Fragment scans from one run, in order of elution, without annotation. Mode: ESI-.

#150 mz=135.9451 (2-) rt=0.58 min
mz_values: [59.204, 60.778, 71.801, 73.146, 79.452, 80.965, 87.333, 89.966, 91.633, 105.960, 109.942, 125.051, 127.814, 135.945]
intensity_values: [67, 69, 64, 71, 79, 684, 82, 66, 277, 86, 682, 67, 71, 999]

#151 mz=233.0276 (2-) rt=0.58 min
mz_values: [54.151, 54.175, 54.220, 59.013, 59.447, 88.501, 126.819, 141.002, 172.428, 199.108, 220.697, 224.505, 233.028]
intensity_values: [29, 25, 21, 34, 25, 29, 29, 35, 28, 34, 31, 30, 999]

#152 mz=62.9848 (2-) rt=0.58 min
mz_values: [62.985, 62.992]
intensity_values: [999, 291]

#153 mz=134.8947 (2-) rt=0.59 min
mz_values: [52.399, 53.423, 55.233, 65.243, 69.936, 106.083, 110.370, 134.895, 140.398]
intensity_values: [19, 17, 19, 22, 20, 22, 24, 999, 32]

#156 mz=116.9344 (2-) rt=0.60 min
mz_values: [99.926]
intensity_values: [999]

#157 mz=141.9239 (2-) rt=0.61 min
mz_values: [59.911, 64.408, 64.634, 73.619, 91.633, 93.102, 99.926, 100.565, 101.209, 109.934, 129.967, 141.924, 159.879, 164.114]
intensity_values: [43, 42, 41, 43, 89, 42, 999, 43, 42, 650, 52, 379, 61, 45]

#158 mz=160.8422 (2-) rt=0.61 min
mz_values: [56.431, 56.472, 76.853, 80.722, 81.836, 88.226, 92.693, 113.910, 122.139, 123.902, 125.900, 137.252, 158.379, 160.842]
intensity_values: [36, 40, 33, 39, 34, 33, 35, 39, 35, 88, 320, 35, 45, 999]

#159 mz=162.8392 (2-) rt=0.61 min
mz_values: [61.988, 69.984, 72.932, 90.085, 91.634, 116.921, 119.051, 124.397, 125.900, 127.897, 146.636, 150.818, 162.839, 184.572]
intensity_values: [97, 99, 101, 109, 174, 199, 99, 101, 156, 103, 107, 110, 999, 101]

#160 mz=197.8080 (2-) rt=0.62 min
mz_values: [51.431, 61.948, 72.533, 87.616, 96.605, 103.581, 109.884, 139.999, 142.822, 160.842, 162.839, 170.057, 181.950, 197.808]
intensity_values: [67, 72, 66, 71, 67, 65, 74, 81, 80, 292, 999, 69, 71, 675]

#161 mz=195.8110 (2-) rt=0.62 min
mz_values: [80.090, 91.633, 95.605, 102.521, 115.172, 116.556, 125.625, 125.847, 126.935, 149.626, 160.842, 168.411, 182.925, 195.811]
intensity_values: [41, 75, 41, 42, 42, 45, 40, 42, 49, 39, 999, 42, 42, 671]

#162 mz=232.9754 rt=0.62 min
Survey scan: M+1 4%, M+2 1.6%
mz_values: [59.013, 89.977, 141.002, 146.912]
intensity_values: [999, 139, 257, 134]

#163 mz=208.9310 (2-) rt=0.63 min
mz_values: [50.569, 66.654, 67.111, 82.930, 84.916, 91.633, 102.407, 107.746, 108.998, 111.344, 118.584, 166.713, 212.542, 213.883]
intensity_values: [453, 502, 492, 453, 552, 999, 543, 553, 546, 537, 594, 531, 519, 631]

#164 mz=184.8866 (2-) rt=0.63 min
mz_values: [50.446, 50.867, 54.975, 55.915, 59.500, 60.920, 69.866, 100.292, 131.908, 132.429, 159.159, 181.266]
intensity_values: [532, 596, 638, 645, 707, 612, 632, 867, 999, 760, 707, 906]

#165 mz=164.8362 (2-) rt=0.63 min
mz_values: [56.237, 61.332, 67.048, 72.973, 76.519, 78.361, 84.058, 88.254, 103.469, 104.423, 121.030, 121.161, 155.800, 156.636]
intensity_values: [222, 215, 215, 218, 218, 234, 215, 217, 275, 231, 999, 308, 267, 272]

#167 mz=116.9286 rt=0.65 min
mz_values: [99.926, 116.929]
intensity_values: [101, 999]

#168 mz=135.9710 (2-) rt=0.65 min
mz_values: [80.965, 91.633, 105.960, 106.935, 109.942, 113.744, 114.309, 120.349, 122.960, 127.642, 135.971, 145.167]
intensity_values: [85, 9, 13, 6, 90, 6, 5, 5, 5, 6, 999, 5]

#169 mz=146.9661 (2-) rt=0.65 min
mz_values: [61.988]
intensity_values: [999]

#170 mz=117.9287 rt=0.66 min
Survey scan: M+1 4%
mz_values: [100.926, 117.929]
intensity_values: [113, 999]

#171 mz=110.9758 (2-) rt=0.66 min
mz_values: [63.726, 66.140, 66.721, 71.109, 79.957, 80.965, 80.984, 84.544, 87.518, 89.386, 95.952, 110.976, 122.194, 125.047]
intensity_values: [6, 6, 7, 7, 77, 9, 6, 6, 7, 9, 14, 999, 7, 7]

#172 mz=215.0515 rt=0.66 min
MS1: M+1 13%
mz_values: [94.875, 109.067, 178.163, 215.052]
intensity_values: [16, 14, 19, 999]

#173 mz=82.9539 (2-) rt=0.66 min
mz_values: [62.867, 66.959, 66.995, 72.537, 80.340, 82.954, 87.919, 89.203, 89.359, 91.633, 93.226, 100.688]
intensity_values: [6, 14, 6, 6, 7, 999, 7, 8, 7, 8, 6, 7]

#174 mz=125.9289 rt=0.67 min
mz_values: [81.921, 86.952, 100.991, 125.929]
intensity_values: [26, 28, 25, 999]

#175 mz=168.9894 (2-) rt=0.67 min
mz_values: [50.024, 51.907, 52.629, 55.691, 55.973, 60.502, 93.865, 114.481, 125.097, 133.903, 140.636, 152.724, 156.290, 168.990]
intensity_values: [67, 74, 66, 86, 76, 72, 79, 100, 99, 83, 92, 98, 98, 999]

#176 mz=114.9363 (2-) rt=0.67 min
mz_values: [59.655, 70.396, 70.729, 71.050, 75.382, 84.096, 89.842, 95.107, 97.150, 97.163, 97.932, 104.981, 114.937, 125.980]
intensity_values: [9, 9, 10, 15, 9, 10, 10, 10, 9, 9, 45, 10, 999, 9]

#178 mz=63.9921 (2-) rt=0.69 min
mz_values: [54.334, 63.992]
intensity_values: [5, 999]

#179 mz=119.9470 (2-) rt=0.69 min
mz_values: [55.062, 57.486, 61.988, 63.405, 73.373, 79.957, 80.555, 105.749, 119.947, 121.617, 124.637, 135.956]
intensity_values: [21, 26, 999, 23, 22, 98, 21, 23, 31, 24, 22, 23]

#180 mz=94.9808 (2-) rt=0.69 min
mz_values: [63.320, 64.753, 66.982, 67.894, 69.359, 76.187, 76.970, 79.527, 79.957, 82.662, 94.981, 110.388, 110.844, 113.014]
intensity_values: [20, 16, 15, 15, 17, 20, 30, 18, 276, 20, 999, 17, 18, 19]

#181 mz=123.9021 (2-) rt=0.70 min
mz_values: [67.306, 68.652, 71.816, 79.364, 90.560, 93.443, 100.592, 102.250, 123.902, 135.752, 136.864]
intensity_values: [20, 23, 22, 25, 22, 21, 27, 24, 999, 25, 25]

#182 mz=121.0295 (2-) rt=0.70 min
mz_values: [53.082, 67.171, 68.197, 70.822, 72.342, 72.870, 76.943, 87.611, 96.060, 97.176, 102.610, 110.209, 116.489, 121.030]
intensity_values: [14, 14, 14, 14, 15, 15, 14, 14, 14, 14, 16, 15, 16, 999]

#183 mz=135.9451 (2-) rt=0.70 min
mz_values: [77.791, 79.957, 80.965, 99.370, 105.960, 106.727, 109.942, 130.161, 135.945, 139.714]
intensity_values: [52, 59, 599, 51, 138, 52, 876, 53, 999, 55]

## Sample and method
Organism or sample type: Mus musculus
MS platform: Thermo Exactive Plus Orbitrap
Study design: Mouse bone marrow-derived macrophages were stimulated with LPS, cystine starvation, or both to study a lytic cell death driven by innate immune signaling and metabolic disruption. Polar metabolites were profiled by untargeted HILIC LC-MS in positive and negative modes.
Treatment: LPS
Genotype: wild type
Method: HILIC, negative mode
Material: bone marrow-derived macrophages
Time: 9 h
Project: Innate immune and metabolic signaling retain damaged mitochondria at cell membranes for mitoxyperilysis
